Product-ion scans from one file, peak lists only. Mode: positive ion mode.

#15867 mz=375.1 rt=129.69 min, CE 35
<peaks>
mz=351.8; ab=1000
mz=374.7; ab=709
mz=356.9; ab=627
mz=302.8; ab=625
mz=333.9; ab=618
mz=359.1; ab=470
mz=331.1; ab=329
mz=315.0; ab=278
mz=303.9; ab=276
mz=300.9; ab=245
</peaks>

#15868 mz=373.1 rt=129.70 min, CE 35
<peaks>
mz=357.2; ab=1000
mz=260.0; ab=328
mz=259.0; ab=285
mz=372.9; ab=266
mz=356.4; ab=207
mz=128.8; ab=173
mz=146.9; ab=139
mz=355.2; ab=132
mz=299.0; ab=116
mz=312.8; ab=102
</peaks>

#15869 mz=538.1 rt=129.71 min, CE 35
<peaks>
mz=519.9; ab=1000
mz=521.0; ab=475
mz=298.8; ab=452
mz=299.8; ab=371
mz=281.1; ab=283
mz=282.0; ab=256
mz=300.7; ab=203
mz=283.1; ab=159
mz=416.1; ab=62
mz=298.2; ab=51
</peaks>

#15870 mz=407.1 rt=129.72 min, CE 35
<peaks>
mz=317.8; ab=1000
mz=316.9; ab=497
mz=346.0; ab=459
mz=389.1; ab=415
mz=348.3; ab=385
mz=335.9; ab=343
mz=383.7; ab=294
mz=406.7; ab=259
mz=335.0; ab=250
mz=388.4; ab=204
</peaks>

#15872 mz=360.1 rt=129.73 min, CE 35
<peaks>
mz=337.0; ab=1000
mz=316.0; ab=676
mz=244.1; ab=507
mz=285.8; ab=421
mz=300.0; ab=419
mz=319.0; ab=405
mz=342.2; ab=347
mz=302.0; ab=327
mz=288.0; ab=247
mz=359.9; ab=240
</peaks>

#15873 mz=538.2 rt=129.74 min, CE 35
<peaks>
mz=520.0; ab=1000
mz=520.9; ab=620
mz=298.8; ab=499
mz=299.9; ab=407
mz=281.2; ab=339
mz=282.1; ab=280
mz=300.7; ab=227
mz=283.1; ab=187
mz=519.3; ab=102
mz=417.1; ab=61
</peaks>

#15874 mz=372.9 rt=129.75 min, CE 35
<peaks>
mz=356.2; ab=1000
mz=260.1; ab=363
mz=357.2; ab=319
mz=355.3; ab=297
mz=354.2; ab=188
mz=128.9; ab=183
mz=259.1; ab=182
mz=146.9; ab=171
mz=301.2; ab=137
mz=242.1; ab=132
</peaks>

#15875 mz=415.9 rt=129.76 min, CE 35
<peaks>
mz=344.6; ab=1000
mz=345.8; ab=612
mz=327.0; ab=435
mz=397.4; ab=275
mz=309.3; ab=243
mz=371.0; ab=238
mz=375.1; ab=224
mz=386.9; ab=206
mz=415.5; ab=205
mz=392.2; ab=198
</peaks>

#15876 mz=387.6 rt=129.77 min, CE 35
<peaks>
mz=345.8; ab=1000
mz=316.1; ab=861
mz=369.0; ab=850
mz=259.1; ab=700
mz=364.8; ab=668
mz=268.8; ab=516
mz=363.8; ab=511
mz=314.1; ab=498
mz=344.1; ab=449
mz=314.9; ab=399
</peaks>

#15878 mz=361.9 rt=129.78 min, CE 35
<peaks>
mz=318.0; ab=1000
mz=319.9; ab=649
mz=290.0; ab=490
mz=344.1; ab=489
mz=288.0; ab=439
mz=321.1; ab=437
mz=302.1; ab=436
mz=319.0; ab=372
mz=333.7; ab=361
mz=317.1; ab=342
</peaks>

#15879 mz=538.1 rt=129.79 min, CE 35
<peaks>
mz=520.0; ab=1000
mz=521.0; ab=516
mz=298.8; ab=369
mz=299.9; ab=356
mz=281.1; ab=304
mz=282.1; ab=255
mz=300.8; ab=187
mz=283.1; ab=140
mz=298.2; ab=77
mz=416.1; ab=47
</peaks>

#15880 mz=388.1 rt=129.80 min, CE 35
<peaks>
mz=364.9; ab=1000
mz=387.7; ab=861
mz=346.3; ab=677
mz=316.1; ab=634
mz=371.2; ab=497
mz=344.1; ab=485
mz=370.0; ab=450
mz=328.2; ab=369
mz=327.6; ab=326
mz=314.9; ab=315
</peaks>
